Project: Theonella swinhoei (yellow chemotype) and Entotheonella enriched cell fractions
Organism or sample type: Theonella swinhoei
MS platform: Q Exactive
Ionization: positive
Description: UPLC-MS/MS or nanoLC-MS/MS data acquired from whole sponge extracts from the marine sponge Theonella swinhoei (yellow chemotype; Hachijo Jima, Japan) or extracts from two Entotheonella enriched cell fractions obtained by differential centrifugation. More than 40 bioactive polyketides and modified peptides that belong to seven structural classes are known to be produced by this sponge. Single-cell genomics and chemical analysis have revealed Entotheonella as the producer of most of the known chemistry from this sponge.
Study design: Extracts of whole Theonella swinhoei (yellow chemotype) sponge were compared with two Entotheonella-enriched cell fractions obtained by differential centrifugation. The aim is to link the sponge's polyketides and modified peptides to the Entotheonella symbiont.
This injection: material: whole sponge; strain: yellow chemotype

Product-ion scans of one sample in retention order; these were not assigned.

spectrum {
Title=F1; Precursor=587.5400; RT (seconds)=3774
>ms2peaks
123.117;58
157.122;40
175.133;91
233.175;33
239.237;106
257.247;65
313.273;999
314.277;235
315.280;30
551.503;271
552.506;125
}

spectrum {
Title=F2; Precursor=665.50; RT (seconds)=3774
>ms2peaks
157.122;201
175.133;484
227.201;108
233.175;192
280.262;68
359.029;219
383.140;98
439.203;427
440.206;158
495.266;999
496.269;471
497.273;126
551.331;166
552.331;113
}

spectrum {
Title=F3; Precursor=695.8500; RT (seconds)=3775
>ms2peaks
149.023;450
157.086;138
157.122;387
175.133;999
176.137;97
227.201;92
233.175;462
291.216;102
296.294;95
389.251;95
447.292;111
505.335;104
563.378;110
621.422;96
}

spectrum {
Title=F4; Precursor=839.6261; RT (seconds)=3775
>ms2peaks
117.091;999
118.095;74
130.159;75
149.023;235
157.122;289
159.138;75
175.133;599
184.073;420
191.143;100
227.200;371
233.175;223
505.334;68
737.500;67
795.543;72
}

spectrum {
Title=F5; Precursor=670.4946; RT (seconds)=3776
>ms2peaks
149.023;435
157.122;416
175.133;999
227.200;498
233.175;493
264.268;362
282.279;657
283.286;140
285.009;140
300.290;261
341.306;145
359.028;144
634.613;142
652.623;137
}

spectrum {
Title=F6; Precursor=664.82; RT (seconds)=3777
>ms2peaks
157.122;143
175.133;375
227.200;118
233.174;152
280.264;45
359.028;138
383.140;102
439.203;384
440.206;139
495.266;999
496.269;417
497.272;89
551.328;179
552.332;91
}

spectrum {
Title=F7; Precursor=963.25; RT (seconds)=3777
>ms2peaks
221.084;145
225.043;341
239.095;406
281.050;115
285.009;336
299.062;999
299.257;102
300.062;216
301.059;75
344.976;253
355.070;179
359.028;748
360.029;203
361.026;76
}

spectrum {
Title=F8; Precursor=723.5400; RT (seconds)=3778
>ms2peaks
157.122;378
159.138;98
175.133;999
184.073;205
227.200;92
233.175;469
249.148;407
267.159;260
285.009;97
299.061;100
453.218;130
495.266;228
579.361;153
705.503;97
}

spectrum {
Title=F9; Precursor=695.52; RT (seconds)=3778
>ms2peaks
149.023;430
157.086;155
157.122;398
175.133;999
176.136;100
233.175;510
278.283;123
291.216;134
296.294;152
447.293;114
505.336;105
563.379;116
679.453;106
693.559;115
}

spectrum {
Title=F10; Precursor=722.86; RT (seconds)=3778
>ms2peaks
149.023;126
157.122;393
159.138;117
175.133;999
176.136;104
184.073;520
227.201;121
233.175;476
249.148;252
267.159;157
299.061;125
495.266;249
551.328;103
579.360;118
}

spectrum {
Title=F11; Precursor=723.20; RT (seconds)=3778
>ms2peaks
157.122;420
159.138;104
175.133;999
184.073;354
227.201;126
233.175;421
249.148;275
267.159;170
299.062;110
367.266;99
453.217;104
495.266;257
551.328;97
579.360;138
}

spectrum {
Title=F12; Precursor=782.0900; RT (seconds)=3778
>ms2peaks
167.034;78
175.133;518
176.136;61
184.073;62
227.200;193
233.175;231
255.232;96
301.141;120
393.297;999
394.300;102
413.266;470
563.376;66
679.463;71
737.503;56
}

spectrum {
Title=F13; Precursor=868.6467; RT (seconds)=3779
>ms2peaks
149.023;200
157.122;268
175.133;533
184.073;295
191.143;999
192.146;142
227.200;188
233.175;180
479.180;156
531.239;290
559.235;158
605.321;303
606.323;152
755.425;183
}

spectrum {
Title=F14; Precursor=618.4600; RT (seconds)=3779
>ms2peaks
133.086;56
149.023;118
157.122;474
159.138;83
175.133;999
176.136;92
227.201;138
233.174;372
234.178;63
251.186;59
291.215;98
309.227;85
367.270;59
505.332;72
}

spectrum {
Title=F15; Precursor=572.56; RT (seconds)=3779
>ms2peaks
123.117;45
149.023;77
157.123;67
175.133;189
182.190;61
225.221;63
233.174;68
243.232;71
299.258;999
300.261;229
313.273;190
314.277;100
327.288;37
537.525;75
}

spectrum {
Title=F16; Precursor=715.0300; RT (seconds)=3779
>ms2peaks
149.023;373
157.122;382
159.138;100
175.133;999
176.136;103
225.091;158
227.200;260
233.175;404
291.217;108
317.190;114
447.295;102
505.335;111
621.417;124
679.462;124
}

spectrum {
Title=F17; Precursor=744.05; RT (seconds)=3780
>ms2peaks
157.122;331
167.055;130
175.133;821
184.073;999
233.175;368
239.095;127
285.009;276
299.061;622
300.062;259
301.060;213
355.069;167
359.027;287
360.029;164
413.267;163
}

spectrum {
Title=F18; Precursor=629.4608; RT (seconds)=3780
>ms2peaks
175.133;999
176.136;64
177.054;40
215.164;39
227.200;533
228.203;48
233.175;524
291.217;121
309.227;59
341.304;48
367.269;41
413.267;180
592.536;102
593.548;51
}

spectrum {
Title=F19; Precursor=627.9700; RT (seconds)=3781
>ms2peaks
149.023;999
150.027;62
157.122;327
159.138;75
167.034;137
175.133;701
176.137;63
227.201;576
228.204;86
233.175;259
327.289;87
341.305;78
563.377;67
591.532;66
}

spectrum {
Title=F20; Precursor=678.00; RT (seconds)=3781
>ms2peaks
149.023;97
157.122;202
175.133;497
176.136;54
227.200;55
233.175;226
278.284;64
439.203;157
447.291;46
495.266;999
505.335;48
551.329;530
607.391;135
621.417;47
}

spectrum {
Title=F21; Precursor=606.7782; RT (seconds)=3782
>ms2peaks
133.086;144
149.023;96
157.122;470
159.138;83
175.133;999
176.136;93
217.106;109
233.175;354
262.253;65
265.961;59
291.216;63
309.227;72
325.273;60
531.238;80
}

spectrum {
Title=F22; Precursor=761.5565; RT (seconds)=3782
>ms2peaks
157.122;168
175.133;474
184.073;999
227.200;209
233.175;221
255.231;76
285.009;67
299.061;135
359.028;75
393.297;153
563.377;67
621.418;82
679.459;87
737.503;87
}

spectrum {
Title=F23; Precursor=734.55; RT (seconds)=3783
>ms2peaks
157.122;230
174.992;105
175.133;603
184.073;999
227.200;260
233.174;267
255.232;68
423.172;63
424.176;96
549.314;80
550.317;193
621.419;63
676.456;234
677.456;76
}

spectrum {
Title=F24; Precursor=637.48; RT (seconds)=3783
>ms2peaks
149.023;376
157.122;437
159.138;95
171.102;103
175.133;999
176.136;97
233.175;446
262.253;438
263.234;132
280.263;315
389.250;111
447.293;126
563.380;103
621.417;106
}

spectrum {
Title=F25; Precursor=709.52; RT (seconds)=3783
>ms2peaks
149.024;73
157.122;380
159.138;105
175.133;999
176.136;95
184.073;119
227.200;515
228.203;68
233.175;449
249.148;96
291.217;91
543.395;108
565.342;72
599.459;314
}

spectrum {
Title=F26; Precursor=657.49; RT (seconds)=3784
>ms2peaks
157.122;435
175.133;999
176.136;88
227.200;163
233.174;443
264.268;129
282.279;208
291.216;94
309.226;88
389.250;127
447.291;152
505.334;112
563.375;119
621.418;144
}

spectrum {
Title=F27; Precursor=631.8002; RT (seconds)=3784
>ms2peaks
149.023;943
150.027;92
157.122;396
159.138;95
167.034;113
175.133;999
176.136;103
177.055;72
227.201;95
228.203;65
233.175;397
260.237;65
291.216;82
563.375;64
}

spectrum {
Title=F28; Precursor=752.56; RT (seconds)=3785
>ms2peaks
157.122;412
159.138;70
175.133;999
176.136;116
227.200;520
228.203;69
233.175;525
234.177;67
251.186;65
291.216;109
299.061;71
367.268;65
639.489;82
677.459;90
}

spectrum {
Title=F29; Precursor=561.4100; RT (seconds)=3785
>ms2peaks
117.091;828
149.023;268
150.027;63
157.122;252
171.099;999
173.078;370
175.133;431
227.201;53
233.174;145
301.141;238
389.249;52
413.266;824
414.267;78
447.292;61
}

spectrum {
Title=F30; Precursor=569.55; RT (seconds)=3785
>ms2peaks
123.117;85
137.132;45
149.023;200
157.122;146
175.133;283
227.200;175
233.175;78
239.237;50
257.248;68
311.258;47
313.273;999
314.277;234
422.803;93
551.499;62
}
